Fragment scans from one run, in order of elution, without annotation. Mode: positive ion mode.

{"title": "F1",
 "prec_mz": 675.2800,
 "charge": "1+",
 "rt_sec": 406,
 "peak_list": [[200.9898,5],[333.0846,14],[389.1478,18],[507.0937,22],[562.1625,11],[563.1565,100],[618.2256,6],[619.2195,71],[675.2838,14]]}

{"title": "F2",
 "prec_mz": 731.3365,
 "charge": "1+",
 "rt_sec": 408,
 "peak_list": [[159.9036,6],[166.0414,6],[187.0497,5],[241.9093,6],[387.1483,11],[409.2028,5],[431.1466,6],[432.2282,7],[561.1558,54],[617.2203,100],[658.3754,8],[673.2841,61],[675.1555,7],[707.6240,6]]}

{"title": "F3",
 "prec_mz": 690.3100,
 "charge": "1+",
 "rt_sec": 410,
 "peak_list": [[258.2504,4],[497.4322,5],[504.5578,4],[553.5496,13],[583.3697,4],[590.8716,9],[591.4810,5],[599.5907,5],[612.4187,4],[613.4463,43],[614.4954,3],[628.6604,4],[630.2911,5],[631.5685,3],[632.6093,4],[646.4664,4],[647.5529,6],[655.4122,4],[664.4191,5],[672.4980,100],[673.5504,83],[675.2490,4]]}

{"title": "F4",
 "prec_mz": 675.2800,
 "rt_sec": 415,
 "peak_list": [[133.0864,8],[177.1127,3],[333.0847,6],[389.1474,13],[507.0930,10],[562.1619,13],[563.1564,74],[618.2245,14],[619.2193,100],[675.2823,35]]}

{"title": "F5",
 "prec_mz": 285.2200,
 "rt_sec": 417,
 "peak_list": [[121.1329,9],[135.0537,33],[147.0836,9],[151.1513,11],[159.1162,11],[161.0910,25],[163.2007,9],[173.1765,9],[175.0791,13],[177.2137,12],[187.0690,19],[189.1320,10],[201.1021,14],[215.1291,22],[225.2242,23],[227.1597,15],[229.1299,56],[241.3040,9],[243.1639,100],[253.2289,14],[257.1769,51],[267.1839,96]]}

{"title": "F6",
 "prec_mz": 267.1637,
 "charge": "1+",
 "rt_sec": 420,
 "peak_list": [[123.0737,37],[137.1022,9],[139.1758,6],[151.1268,9],[155.1243,6],[163.2008,7],[169.0638,54],[171.2001,7],[179.1436,10],[183.1711,37],[185.1281,6],[193.1812,8],[197.1592,14],[203.2224,17],[207.1085,14],[209.1070,24],[211.1707,26],[221.2507,13],[225.1358,30],[231.1553,14],[239.2435,10],[249.1756,100]]}

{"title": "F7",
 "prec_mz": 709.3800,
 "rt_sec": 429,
 "peak_list": [[96.9521,13],[104.0371,12],[123.0802,14],[183.1103,14],[184.0735,100],[259.1681,25],[275.0561,13],[295.7829,13],[367.0610,16],[377.4269,12],[502.7524,14],[520.4523,15],[597.1168,27],[653.1821,47],[665.6677,20],[667.3092,12],[667.3701,15],[674.1360,14],[697.4620,17]]}

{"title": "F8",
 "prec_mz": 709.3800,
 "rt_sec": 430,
 "peak_list": [[480.5238,10],[481.3382,34],[579.4014,19],[591.1132,14],[595.1253,10],[621.3981,16],[624.4767,15],[648.4866,17],[649.4388,48],[651.2949,49],[652.5552,14],[653.2868,100],[663.6190,13],[664.5463,11],[665.5336,40],[673.3768,19],[677.5872,18],[683.9550,14],[689.7073,12],[690.5475,18],[691.5003,86],[692.5493,46]]}

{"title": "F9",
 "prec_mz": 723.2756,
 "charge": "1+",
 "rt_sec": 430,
 "peak_list": [[189.0317,6],[245.0947,14],[248.9855,4],[311.0012,30],[367.0638,100],[381.0795,10],[423.1267,6],[437.1423,63],[611.1503,6],[667.2144,10],[723.2769,5]]}

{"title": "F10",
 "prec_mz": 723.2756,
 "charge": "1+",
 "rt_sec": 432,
 "peak_list": [[367.0890,23],[423.1140,9],[437.1802,19],[611.1888,5],[667.2733,100]]}

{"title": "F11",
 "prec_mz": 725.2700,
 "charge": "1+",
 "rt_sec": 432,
 "peak_list": [[189.0317,8],[245.0946,18],[250.9823,4],[311.0009,7],[312.0046,4],[312.9980,29],[367.0639,18],[368.0672,16],[369.0609,100],[383.0766,10],[425.1237,6],[437.1422,9],[438.1459,12],[439.1394,64],[613.1489,6],[669.2117,11],[725.2751,5]]}

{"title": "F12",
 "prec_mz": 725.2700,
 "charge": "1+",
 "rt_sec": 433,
 "peak_list": [[367.0219,4],[368.0565,4],[369.0654,23],[425.1136,8],[438.1384,3],[439.1370,19],[613.1996,4],[667.3549,4],[668.3803,29],[669.2488,100]]}

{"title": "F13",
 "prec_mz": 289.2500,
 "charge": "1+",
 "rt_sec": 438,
 "peak_list": [[187.1812,3],[215.1990,3],[229.1980,3],[231.2362,3],[245.2273,11],[271.2280,100]]}

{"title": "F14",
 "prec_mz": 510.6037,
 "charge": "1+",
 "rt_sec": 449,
 "peak_list": [[133.0845,5],[134.0907,4],[162.1111,9],[163.1173,48],[164.1235,32],[191.0903,41],[192.0963,100],[193.1023,36],[209.1230,3],[210.1293,73]]}

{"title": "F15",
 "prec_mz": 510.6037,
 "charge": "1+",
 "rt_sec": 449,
 "peak_list": [[162.1537,4],[163.1300,13],[164.1884,3],[191.1277,16],[192.1239,38],[193.0985,14],[209.2505,7],[210.1244,100],[211.0996,6],[463.6729,23],[464.6676,38],[490.8528,4],[491.7025,41],[493.3759,6]]}

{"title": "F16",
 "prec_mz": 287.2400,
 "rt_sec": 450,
 "peak_list": [[161.1470,4],[163.1514,7],[177.1596,4],[189.1846,3],[199.1190,3],[203.1637,6],[213.2559,6],[215.2064,10],[217.1553,5],[227.1411,7],[229.2036,10],[231.1790,13],[243.2036,5],[245.1997,6],[259.2328,44],[269.2127,100]]}

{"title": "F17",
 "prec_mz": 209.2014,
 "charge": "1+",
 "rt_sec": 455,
 "peak_list": [[109.1424,3],[113.0766,6],[121.1310,6],[133.1704,3],[139.1246,34],[149.0607,41],[151.1696,13],[153.2002,13],[163.2088,10],[165.1604,6],[167.1414,52],[177.1826,7],[182.2069,58],[190.2464,6],[191.1361,100],[192.2027,41]]}

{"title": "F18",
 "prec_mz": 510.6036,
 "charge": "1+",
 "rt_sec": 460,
 "peak_list": [[133.0846,6],[134.0909,5],[162.1113,10],[163.1175,51],[164.1236,33],[191.0904,40],[192.0964,100],[193.1024,36],[209.1234,3],[210.1294,77],[211.1339,3],[255.2330,6]]}

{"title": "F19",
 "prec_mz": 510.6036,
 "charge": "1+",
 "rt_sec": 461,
 "peak_list": [[162.1550,4],[163.1848,12],[191.1252,17],[192.1239,36],[193.1138,13],[209.1792,8],[210.1342,100],[211.1092,6],[462.6606,3],[490.7419,5],[491.6780,41],[493.4296,8]]}

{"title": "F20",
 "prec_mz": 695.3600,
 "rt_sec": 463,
 "peak_list": [[441.9883,4],[443.1396,6],[581.6201,3],[635.3464,5],[636.8236,10],[637.4608,86],[638.3857,7],[639.3835,4],[652.6729,9],[656.6537,9],[657.5915,12],[658.5859,8],[659.4061,12],[660.2369,7],[677.5234,5],[678.4507,4],[679.3822,8],[686.6641,100],[687.6080,40]]}

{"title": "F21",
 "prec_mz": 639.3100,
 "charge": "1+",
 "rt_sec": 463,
 "peak_list": [[337.0251,4],[338.0282,5],[339.0295,3],[393.0877,6],[394.0911,11],[395.0927,9],[471.1248,4],[526.1849,17],[527.1874,36],[582.2482,24],[583.2504,100],[639.3140,13]]}

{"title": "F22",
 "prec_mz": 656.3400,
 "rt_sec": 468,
 "peak_list": [[599.3163,3],[600.3358,15],[639.3584,100]]}

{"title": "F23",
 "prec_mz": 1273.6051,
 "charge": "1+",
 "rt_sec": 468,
 "peak_list": [[107.0251,6],[147.0517,5],[315.2427,5],[349.6718,6],[355.3593,5],[393.0906,10],[412.2208,5],[515.1277,5],[525.1823,27],[526.1630,7],[581.2446,100],[637.2214,5],[637.3059,9],[866.3954,5],[1069.4320,6],[1128.2357,5],[1195.1471,5],[1244.7346,5]]}

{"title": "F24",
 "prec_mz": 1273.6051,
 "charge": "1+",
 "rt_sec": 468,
 "peak_list": [[525.1839,11],[581.2354,37],[637.3061,100]]}

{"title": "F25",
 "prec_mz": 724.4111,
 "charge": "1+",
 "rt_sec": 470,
 "peak_list": [[184.1506,13],[348.2655,17],[465.8647,12],[507.0714,16],[594.5239,16],[596.1188,35],[605.7385,17],[626.0371,17],[637.5559,100],[638.6682,53],[647.4086,55],[649.9138,12],[659.3975,22],[668.3789,16],[675.6487,20],[689.7534,26],[690.4637,14],[692.7463,44],[693.5785,14],[705.8354,17],[706.5630,39],[707.7352,30]]}

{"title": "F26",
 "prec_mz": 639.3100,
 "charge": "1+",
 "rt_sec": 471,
 "peak_list": [[337.0250,3],[393.0872,5],[394.0909,8],[395.0924,6],[526.1852,16],[527.1873,31],[582.2478,24],[583.2504,100],[639.3138,15]]}

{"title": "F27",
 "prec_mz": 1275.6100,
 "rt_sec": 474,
 "peak_list": [[525.2087,12],[526.3061,12],[581.2793,31],[582.2552,40],[583.2719,24],[637.3961,73],[638.3718,100],[639.3463,65]]}

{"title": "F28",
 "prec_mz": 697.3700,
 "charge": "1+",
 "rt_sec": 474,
 "peak_list": [[626.0187,7],[637.3324,100],[638.4204,8],[659.3281,55],[660.3297,12],[688.3481,15],[689.0432,16]]}

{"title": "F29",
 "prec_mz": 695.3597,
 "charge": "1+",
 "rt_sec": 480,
 "peak_list": [[263.2778,30],[295.1237,20],[389.3674,20],[492.9192,18],[502.7075,49],[509.2507,23],[547.3768,24],[561.3440,19],[565.2353,55],[607.4299,27],[611.1478,20],[621.3906,20],[622.4016,26],[627.0161,27],[635.4292,30],[637.4299,100],[650.5359,25],[652.2047,40],[656.7989,34],[676.6814,24],[677.6832,43],[686.9861,44]]}

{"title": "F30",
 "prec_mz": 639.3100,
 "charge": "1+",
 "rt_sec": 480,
 "peak_list": [[338.0288,3],[393.0874,5],[394.0902,8],[395.0929,6],[526.1842,14],[527.1873,30],[582.2479,21],[583.2505,100],[639.3134,16]]}

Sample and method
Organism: Homo sapiens
Mass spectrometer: LTQ Velos ETD
Sample: clinical group: reference population, no known metabolic disease; material: cerebrospinal fluid; method: LC-MS/MS lipidomics, positive mode
Title: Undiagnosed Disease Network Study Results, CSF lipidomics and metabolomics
